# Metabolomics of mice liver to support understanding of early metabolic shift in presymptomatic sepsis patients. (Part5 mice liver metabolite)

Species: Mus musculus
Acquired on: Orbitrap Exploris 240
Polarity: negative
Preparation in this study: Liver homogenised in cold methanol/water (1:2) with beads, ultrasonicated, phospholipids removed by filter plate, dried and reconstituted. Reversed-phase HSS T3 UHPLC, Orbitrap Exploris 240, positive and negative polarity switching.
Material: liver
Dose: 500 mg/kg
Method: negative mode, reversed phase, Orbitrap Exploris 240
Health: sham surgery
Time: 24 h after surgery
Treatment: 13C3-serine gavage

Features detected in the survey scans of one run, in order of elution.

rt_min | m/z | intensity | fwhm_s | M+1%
8.31 | 417.849 | 3.7e4 | 16 | -
8.32 | 349.836 | 1.9e5 | 61 | -
8.32 | 226.892 | 1.8e5 | 48 | -
8.32 | 236.929 | 1.6e5 | 43 | -
8.32 | 223.901 | 1.4e5 | 11 | -
8.32 | 219.951 | 1.0e5 | 22 | -
8.32 | 136.902 | 6.6e4 | 49 | -
8.32 | 478.777 | 5.0e4 | 59 | -
8.32 | 199.900 | 4.6e4 | 42 | -
8.33 | 540.822 | 2.1e5 | 78 | -
8.33 | 253.919 | 1.6e5 | 66 | -
8.33 | 278.890 | 4.3e4 | 61 | -
8.34 | 602.793 | 1.0e5 | 61 | -
8.34 | 173.909 | 7.6e4 | 47 | -
8.34 | 616.768 | 3.8e4 | 20 | -
8.35 | 204.018 | 6.3e4 | 32 | -
8.35 | 210.867 | 6.1e4 | 51 | -
8.35 | 576.862 | 4.3e4 | 67 | -
8.35 | 104.929 | 3.9e4 | 57 | -
8.36 | 185.845 | 1.4e5 | 19 | -
8.36 | 738.767 | 4.6e4 | 59 | -
8.37 | 601.762 | 6.7e4 | 70 | -
8.37 | 353.849 | 6.1e4 | 47 | -
8.37 | 306.859 | 5.1e4 | 16 | -
8.38 | 228.846 | 1.5e5 | 51 | -
8.38 | 670.780 | 6.7e4 | 54 | -
8.38 | 164.836 | 5.4e4 | 64 | -
8.38 | 536.805 | 5.3e4 | 57 | -
8.38 | 199.887 | 4.5e4 | 57 | -
8.38 | 544.818 | 4.3e4 | 13 | -
8.38 | 238.858 | 4.2e4 | 61 | -
8.38 | 520.911 | 3.7e4 | 24 | -
8.38 | 517.779 | 3.7e4 | 13 | -
8.40 | 233.861 | 8.5e4 | 51 | -
8.40 | 213.873 | 7.6e4 | 45 | -
8.40 | 437.222 | 5.4e4 | 3 | -
8.40 | 524.775 | 4.3e4 | 55 | -
8.41 | 343.260 | 2.7e5 | 3 | -
8.41 | 147.942 | 4.2e4 | 28 | -
8.42 | 398.887 | 3.7e4 | 27 | -
8.43 | 328.213 | 1.9e5 | 3 | -
8.43 | 286.051 | 7.8e4 | 3 | -
8.43 | 397.138 | 4.4e4 | 7 | -
8.43 | 271.874 | 3.6e4 | 15 | -
8.44 | 216.883 | 7.4e4 | 34 | -
8.44 | 207.976 | 5.5e4 | 40 | -
8.44 | 485.069 | 5.0e4 | 3 | -
8.44 | 541.823 | 4.0e4 | 5 | -
8.45 | 183.848 | 2.2e5 | 61 | -
8.45 | 310.931 | 9.4e4 | 65 | -
8.45 | 220.896 | 8.3e4 | 20 | -
8.45 | 206.855 | 5.1e4 | 10 | -
8.45 | 141.913 | 4.1e4 | 54 | -
8.45 | 175.910 | 4.1e4 | 58 | -
8.46 | 299.234 | 9.8e4 | 3 | -
8.46 | 676.797 | 7.5e4 | 63 | -
8.46 | 205.014 | 6.9e4 | 44 | -
8.46 | 327.906 | 3.8e4 | 14 | -
8.46 | 654.805 | 3.8e4 | 22 | -
8.47 | 514.893 | 5.3e4 | 60 | -
8.47 | 263.866 | 4.1e4 | 42 | -
8.48 | 521.774 | 1.3e5 | 63 | -
8.48 | 214.867 | 1.1e5 | 50 | -
8.48 | 297.827 | 7.7e4 | 43 | -
8.48 | 219.845 | 5.5e4 | 48 | -
8.48 | 171.879 | 4.5e4 | 34 | -
8.49 | 178.978 | 1.6e5 | 62 | -
8.49 | 245.887 | 8.0e4 | 55 | -
8.49 | 387.287 | 6.2e4 | 3 | -
8.49 | 624.707 | 5.0e4 | 49 | -
8.49 | 480.811 | 4.0e4 | 20 | -
8.51 | 307.856 | 2.7e5 | 72 | -
8.51 | 333.136 | 2.3e5 | 3 | -
8.51 | 350.126 | 1.7e5 | 3 | -
8.51 | 401.123 | 1.0e5 | 3 | -
8.51 | 375.844 | 6.6e4 | 22 | -
8.51 | 318.872 | 5.0e4 | 13 | -
8.51 | 171.886 | 4.5e4 | 36 | -
8.51 | 176.949 | 4.0e4 | 9 | -
8.52 | 252.916 | 2.8e5 | 4 | -
8.52 | 279.905 | 2.6e5 | 42 | -
8.52 | 200.859 | 2.5e5 | 5 | -
8.52 | 238.937 | 2.5e5 | 3 | -
8.52 | 123.902 | 2.4e5 | 59 | -
8.52 | 169.925 | 2.4e5 | 58 | -
8.52 | 157.899 | 2.2e5 | 57 | -
8.52 | 130.937 | 2.2e5 | 3 | -
8.52 | 134.895 | 2.0e5 | 3 | -
8.52 | 303.913 | 1.9e5 | 41 | -
8.52 | 91.912 | 1.8e5 | 45 | -
8.52 | 212.911 | 1.8e5 | 3 | -
8.52 | 293.885 | 1.6e5 | 13 | -
8.52 | 102.933 | 1.6e5 | 9 | -
8.52 | 223.901 | 1.6e5 | 21 | -
8.52 | 242.887 | 1.5e5 | 7 | -
8.52 | 186.904 | 1.5e5 | 5 | -
8.52 | 338.874 | 1.4e5 | 3 | -
8.52 | 241.914 | 1.4e5 | 4 | -
8.52 | 163.897 | 1.3e5 | 3 | -
8.52 | 219.950 | 1.3e5 | 12 | -
8.52 | 132.923 | 1.3e5 | 4 | -
8.52 | 371.901 | 1.2e5 | 42 | -
8.52 | 122.894 | 1.2e5 | 45 | -
8.52 | 163.847 | 1.1e5 | 43 | -
8.52 | 127.942 | 1.1e5 | 5 | -
8.52 | 209.834 | 1.1e5 | 39 | -
8.52 | 183.856 | 1.1e5 | 4 | -
8.52 | 131.951 | 1.0e5 | 46 | -
8.52 | 209.923 | 1.0e5 | 10 | -
8.52 | 83.931 | 9.2e4 | 3 | -
8.52 | 281.902 | 8.9e4 | 22 | -
8.52 | 121.905 | 8.5e4 | 3 | -
8.52 | 515.823 | 8.1e4 | 4 | -
8.52 | 163.978 | 7.9e4 | 5 | -
8.52 | 174.926 | 7.8e4 | 3 | -
8.52 | 147.947 | 7.7e4 | 8 | -
8.52 | 106.944 | 7.4e4 | 16 | -
8.52 | 93.909 | 7.1e4 | 22 | -
8.52 | 207.931 | 7.1e4 | 4 | -
8.52 | 191.860 | 7.1e4 | 24 | -
8.52 | 410.812 | 6.7e4 | 9 | -
8.52 | 302.912 | 6.2e4 | 43 | -
8.52 | 197.902 | 6.1e4 | 24 | -
8.52 | 88.933 | 6.0e4 | 29 | -
8.52 | 283.856 | 6.0e4 | 7 | -
8.52 | 158.939 | 4.9e4 | 22 | -
8.52 | 171.947 | 4.7e4 | 14 | -
8.52 | 406.862 | 4.5e4 | 19 | -
8.52 | 517.968 | 4.2e4 | 3 | -
8.52 | 89.941 | 4.2e4 | 5 | -
8.52 | 251.915 | 4.1e4 | 4 | -
8.52 | 218.952 | 3.8e4 | 9 | -
8.52 | 114.949 | 3.7e4 | 16 | -
8.53 | 159.897 | 1.3e5 | 52 | -
8.53 | 180.906 | 1.0e5 | 21 | -
8.53 | 247.902 | 9.8e4 | 42 | -
8.53 | 216.864 | 8.3e4 | 49 | -
8.53 | 165.894 | 5.1e4 | 7 | -
8.53 | 402.867 | 4.1e4 | 25 | -
8.53 | 187.873 | 3.7e4 | 5 | -
8.54 | 243.890 | 1.9e5 | 57 | -
8.54 | 102.934 | 7.3e4 | 8 | -
8.54 | 170.910 | 6.2e4 | 51 | -
8.54 | 339.807 | 6.2e4 | 45 | -
8.54 | 194.924 | 5.6e4 | 75 | -
8.54 | 305.860 | 4.4e4 | 50 | -
8.54 | 178.911 | 4.3e4 | 55 | -
8.54 | 188.888 | 3.8e4 | 34 | -
8.55 | 382.130 | 6.6e4 | 5 | -
8.55 | 309.153 | 4.9e4 | 10 | -
8.55 | 204.897 | 3.7e4 | 13 | -
8.56 | 365.140 | 1.7e5 | 8 | 24
8.56 | 176.909 | 8.2e4 | 39 | -
8.56 | 312.851 | 7.9e4 | 59 | -
8.56 | 433.128 | 7.9e4 | 5 | -
8.56 | 190.934 | 6.9e4 | 57 | -
8.56 | 511.828 | 6.5e4 | 15 | -
8.56 | 446.906 | 5.7e4 | 74 | -
8.56 | 443.084 | 5.6e4 | 7 | -
8.56 | 511.071 | 5.1e4 | 4 | -
8.56 | 212.921 | 4.9e4 | 15 | -
8.56 | 250.884 | 4.7e4 | 61 | -
8.56 | 579.059 | 4.1e4 | 7 | -
8.56 | 187.098 | 3.8e4 | 24 | -
8.57 | 471.837 | 6.5e4 | 34 | -
8.57 | 349.867 | 5.6e4 | 4 | -
8.57 | 155.897 | 4.8e4 | 60 | -
8.57 | 647.047 | 4.1e4 | 5 | -
8.58 | 327.831 | 4.3e4 | 66 | -
8.59 | 205.840 | 2.7e5 | 46 | -
8.59 | 203.886 | 2.6e5 | 57 | -
8.59 | 133.907 | 1.4e5 | 56 | -
8.59 | 241.914 | 5.7e4 | 8 | -
8.59 | 406.847 | 5.7e4 | 37 | -
8.59 | 222.901 | 4.6e4 | 49 | -
8.59 | 121.923 | 3.8e4 | 29 | -
8.61 | 129.867 | 1.8e5 | 38 | -
8.61 | 505.801 | 5.4e4 | 49 | -
8.61 | 184.856 | 5.0e4 | 37 | -
8.61 | 270.971 | 4.3e4 | 41 | -
8.61 | 573.788 | 3.9e4 | 22 | -
8.62 | 233.155 | 6.2e4 | 4 | -
8.62 | 660.824 | 4.9e4 | 40 | -
8.62 | 308.864 | 4.4e4 | 38 | -
8.62 | 134.988 | 3.6e4 | 6 | -
8.63 | 229.874 | 1.1e5 | 59 | -
8.63 | 592.836 | 7.2e4 | 15 | -
8.63 | 586.818 | 5.7e4 | 30 | -
8.63 | 458.862 | 4.5e4 | 66 | -
8.63 | 426.829 | 4.1e4 | 76 | -
8.63 | 690.750 | 3.8e4 | 30 | -
8.64 | 524.849 | 1.1e5 | 68 | -
8.64 | 227.901 | 4.5e4 | 43 | -
8.64 | 251.938 | 4.3e4 | 42 | -
8.64 | 747.692 | 4.2e4 | 14 | -
8.64 | 394.818 | 4.0e4 | 15 | -
8.65 | 172.894 | 6.4e4 | 34 | -
8.65 | 205.883 | 5.2e4 | 20 | -
8.65 | 209.919 | 4.3e4 | 11 | -
8.65 | 159.887 | 4.0e4 | 7 | -
8.65 | 309.857 | 3.8e4 | 19 | -
8.66 | 219.951 | 8.8e4 | 11 | -
8.66 | 275.906 | 7.2e4 | 67 | -
8.67 | 219.863 | 1.5e5 | 57 | -
8.67 | 161.850 | 1.1e5 | 49 | -
8.67 | 542.822 | 1.1e5 | 74 | -
8.67 | 362.941 | 5.3e4 | 41 | -
8.67 | 486.786 | 5.3e4 | 70 | -
8.67 | 269.877 | 4.9e4 | 45 | -
8.67 | 289.895 | 4.1e4 | 56 | -
8.67 | 160.893 | 3.6e4 | 41 | -
8.68 | 150.876 | 1.4e5 | 45 | -
8.68 | 240.872 | 1.2e5 | 54 | -
8.68 | 230.843 | 1.1e5 | 47 | -
8.68 | 458.161 | 8.1e4 | 3 | -
8.68 | 193.857 | 7.2e4 | 23 | -
8.68 | 515.822 | 6.2e4 | 4 | -
8.68 | 174.951 | 4.5e4 | 61 | -
8.68 | 410.812 | 4.0e4 | 7 | -
8.69 | 313.238 | 2.3e5 | 3 | 17
8.69 | 448.132 | 6.8e4 | 3 | -
8.69 | 257.920 | 4.0e4 | 44 | -
8.70 | 193.877 | 2.4e5 | 61 | -
8.70 | 378.918 | 1.0e5 | 69 | -
8.70 | 256.868 | 4.7e4 | 27 | -
8.70 | 393.894 | 4.2e4 | 15 | -
8.70 | 672.780 | 4.2e4 | 17 | -
8.70 | 390.873 | 4.1e4 | 29 | -
8.70 | 203.074 | 4.0e4 | 10 | -
8.70 | 657.749 | 3.6e4 | 21 | -
8.72 | 102.934 | 7.1e4 | 6 | -
8.72 | 654.805 | 4.2e4 | 14 | -
8.73 | 456.861 | 1.4e5 | 53 | -
8.73 | 123.878 | 8.9e4 | 52 | -
8.73 | 610.810 | 5.8e4 | 45 | -
8.74 | 161.894 | 4.9e4 | 51 | -
8.75 | 223.901 | 7.7e4 | 3 | -
8.75 | 440.886 | 6.7e4 | 61 | -
8.75 | 622.761 | 5.2e4 | 61 | -
8.75 | 237.930 | 5.2e4 | 7 | -
8.75 | 175.962 | 4.0e4 | 11 | -
8.77 | 102.933 | 8.8e4 | 7 | -
8.77 | 388.155 | 7.1e4 | 3 | -
8.77 | 276.874 | 5.6e4 | 15 | -
8.77 | 297.925 | 4.2e4 | 65 | -
8.77 | 384.873 | 4.0e4 | 3 | -
8.78 | 255.929 | 1.4e5 | 7 | -
8.79 | 615.268 | 2.1e5 | 5 | 35
8.79 | 559.176 | 1.8e5 | 5 | -
8.79 | 188.942 | 1.6e5 | 7 | -
8.79 | 549.202 | 1.3e5 | 5 | -
8.79 | 118.993 | 1.1e5 | 9 | -
8.79 | 392.907 | 1.1e5 | 9 | -
8.79 | 683.256 | 1.1e5 | 5 | -
8.79 | 561.175 | 8.4e4 | 5 | -
8.79 | 677.238 | 7.6e4 | 5 | -
8.79 | 572.147 | 7.0e4 | 3 | -
8.79 | 152.978 | 5.3e4 | 9 | -
8.79 | 649.132 | 5.2e4 | 3 | -
8.79 | 614.186 | 5.1e4 | 5 | -
8.79 | 84.991 | 4.7e4 | 9 | -
8.79 | 147.939 | 4.4e4 | 98 | -
8.80 | 421.226 | 2.7e5 | 5 | 20
8.80 | 410.299 | 2.5e5 | 3 | -
8.80 | 496.284 | 2.2e5 | 3 | -
8.80 | 456.304 | 2.1e5 | 3 | -
8.80 | 527.275 | 2.0e5 | 5 | 29
8.80 | 539.173 | 1.9e5 | 3 | -
8.80 | 598.240 | 1.8e5 | 3 | -
8.80 | 703.166 | 1.8e5 | 4 | -
8.80 | 543.256 | 1.7e5 | 3 | -
8.80 | 403.953 | 1.7e5 | 6 | 44
8.80 | 110.976 | 1.6e5 | 4 | -
8.80 | 560.183 | 1.5e5 | 5 | -
8.80 | 494.229 | 1.4e5 | 3 | -
8.80 | 229.937 | 1.3e5 | 6 | -
8.80 | 761.198 | 1.3e5 | 5 | 43
8.80 | 692.204 | 1.3e5 | 5 | -
8.80 | 561.232 | 1.2e5 | 4 | -
8.80 | 793.135 | 1.2e5 | 5 | -
8.80 | 620.222 | 1.1e5 | 5 | 59
8.80 | 555.196 | 1.1e5 | 3 | -
8.80 | 203.087 | 1.1e5 | 5 | -
8.80 | 615.194 | 9.8e4 | 5 | -
8.80 | 647.132 | 9.2e4 | 5 | -
8.80 | 509.236 | 9.0e4 | 3 | -
8.80 | 217.953 | 8.9e4 | 6 | -
8.80 | 687.193 | 8.7e4 | 5 | -
8.80 | 705.168 | 8.6e4 | 3 | -
8.80 | 530.205 | 8.3e4 | 3 | -
8.80 | 455.313 | 6.3e4 | 3 | -
8.80 | 553.212 | 6.0e4 | 4 | -
8.80 | 755.180 | 5.9e4 | 4 | -
8.80 | 189.940 | 5.9e4 | 4 | -
8.80 | 805.094 | 4.9e4 | 3 | -
8.80 | 501.318 | 4.9e4 | 3 | -
8.80 | 683.181 | 4.9e4 | 3 | -
8.80 | 745.227 | 4.7e4 | 4 | -
8.80 | 388.890 | 4.4e4 | 9 | -
8.80 | 346.864 | 3.8e4 | 102 | -
8.81 | 541.264 | 2.6e5 | 5 | -
8.81 | 501.202 | 2.3e5 | 3 | 30
8.81 | 913.587 | 2.2e5 | 3 | -
8.81 | 624.215 | 2.0e5 | 5 | -
8.81 | 725.149 | 2.0e5 | 5 | 34
8.81 | 609.251 | 1.7e5 | 5 | -
8.81 | 265.148 | 1.7e5 | 4 | -
8.81 | 469.264 | 1.6e5 | 3 | -
8.81 | 565.239 | 1.5e5 | 4 | -
8.81 | 376.891 | 1.4e5 | 7 | -
8.81 | 136.863 | 1.3e5 | 6 | -
8.81 | 647.205 | 1.3e5 | 5 | -
8.81 | 935.513 | 1.1e5 | 3 | 59
8.81 | 715.200 | 1.1e5 | 5 | -
8.81 | 611.155 | 9.8e4 | 3 | -
8.81 | 562.180 | 8.6e4 | 3 | -
8.81 | 293.178 | 8.2e4 | 4 | -
8.81 | 203.074 | 7.5e4 | 5 | -
8.81 | 569.306 | 7.4e4 | 3 | -
8.81 | 353.200 | 6.5e4 | 3 | -
8.81 | 131.944 | 6.3e4 | 9 | -
8.81 | 656.164 | 6.1e4 | 3 | -
8.81 | 669.163 | 6.0e4 | 3 | -
8.81 | 633.226 | 5.7e4 | 5 | -
8.81 | 495.267 | 5.5e4 | 3 | -
8.81 | 248.922 | 4.6e4 | 19 | -
8.81 | 186.114 | 4.5e4 | 6 | -
8.81 | 186.934 | 4.3e4 | 26 | -
8.82 | 455.188 | 1.2e5 | 4 | -
8.82 | 574.144 | 7.7e4 | 4 | -
8.82 | 442.167 | 7.3e4 | 4 | -
8.82 | 101.981 | 7.0e4 | 7 | -
8.82 | 573.219 | 7.0e4 | 6 | -
8.82 | 544.205 | 5.8e4 | 5 | -
8.82 | 187.098 | 5.2e4 | 7 | -
8.82 | 175.942 | 4.7e4 | 22 | -
8.82 | 444.879 | 4.6e4 | 7 | -
8.82 | 141.936 | 4.2e4 | 18 | -
8.82 | 147.942 | 3.8e4 | 13 | -
8.84 | 548.196 | 2.2e5 | 5 | -
8.84 | 569.206 | 1.6e5 | 7 | 55
8.84 | 393.250 | 1.2e5 | 3 | -
8.84 | 300.920 | 8.9e4 | 8 | -
8.84 | 174.951 | 3.6e4 | 14 | -
8.85 | 446.161 | 1.7e5 | 3 | -
8.85 | 394.152 | 1.3e5 | 3 | -
8.85 | 377.162 | 1.2e5 | 3 | -
8.85 | 133.906 | 1.0e5 | 2 | -
8.85 | 445.149 | 8.9e4 | 3 | -
8.85 | 472.109 | 7.4e4 | 3 | -
8.85 | 171.947 | 6.8e4 | 11 | -
8.85 | 463.890 | 4.8e4 | 69 | -
8.85 | 380.921 | 4.7e4 | 3 | -
8.85 | 496.790 | 3.7e4 | 5 | -
8.86 | 436.132 | 1.4e5 | 3 | -
8.86 | 257.920 | 4.2e4 | 117 | -
8.87 | 200.859 | 1.6e5 | 3 | -
8.87 | 98.939 | 1.5e5 | 9 | -
8.87 | 145.924 | 1.2e5 | 3 | -
8.87 | 556.817 | 5.1e4 | 10 | -
8.87 | 175.962 | 4.9e4 | 23 | -
8.88 | 289.895 | 4.8e4 | 158 | -
8.88 | 141.913 | 3.6e4 | 12 | -
8.88 | 87.925 | 3.6e4 | 7 | -
8.89 | 747.691 | 5.1e4 | 31 | -
8.90 | 676.797 | 7.9e4 | 10 | -
8.90 | 102.933 | 6.6e4 | 6 | -
8.90 | 474.192 | 4.2e4 | 11 | -
8.90 | 271.874 | 4.1e4 | 7 | -
8.90 | 93.909 | 3.9e4 | 12 | -
8.90 | 171.886 | 3.9e4 | 10 | -
8.90 | 290.890 | 3.9e4 | 5 | -
8.90 | 348.839 | 3.9e4 | 9 | -
8.90 | 541.824 | 3.8e4 | 9 | -
8.91 | 462.877 | 8.4e4 | 7 | -
8.91 | 294.954 | 5.3e4 | 46 | -
8.92 | 576.863 | 3.6e4 | 5 | -
8.93 | 544.998 | 1.2e5 | 3 | -
8.93 | 530.024 | 8.9e4 | 3 | -
8.93 | 600.007 | 6.6e4 | 3 | -
8.93 | 184.856 | 4.7e4 | 12 | -
8.95 | 219.951 | 9.8e4 | 11 | -
8.95 | 661.062 | 6.3e4 | 7 | -
8.95 | 174.926 | 6.2e4 | 12 | -
8.95 | 283.856 | 4.5e4 | 22 | -
8.95 | 511.962 | 4.3e4 | 3 | -
8.95 | 573.789 | 4.0e4 | 16 | -
8.95 | 158.939 | 3.8e4 | 25 | -
8.96 | 457.099 | 1.2e5 | 5 | -
8.96 | 396.146 | 1.1e5 | 7 | -
8.96 | 223.901 | 1.0e5 | 14 | -
8.96 | 593.074 | 7.1e4 | 6 | -
8.96 | 530.792 | 4.1e4 | 10 | -
8.97 | 447.144 | 1.2e5 | 7 | -
8.97 | 525.087 | 1.0e5 | 6 | -
8.97 | 515.131 | 5.2e4 | 5 | -
8.97 | 106.944 | 5.2e4 | 22 | -
8.97 | 238.858 | 5.0e4 | 25 | -
8.97 | 222.901 | 4.8e4 | 12 | -
8.97 | 175.910 | 4.3e4 | 23 | -
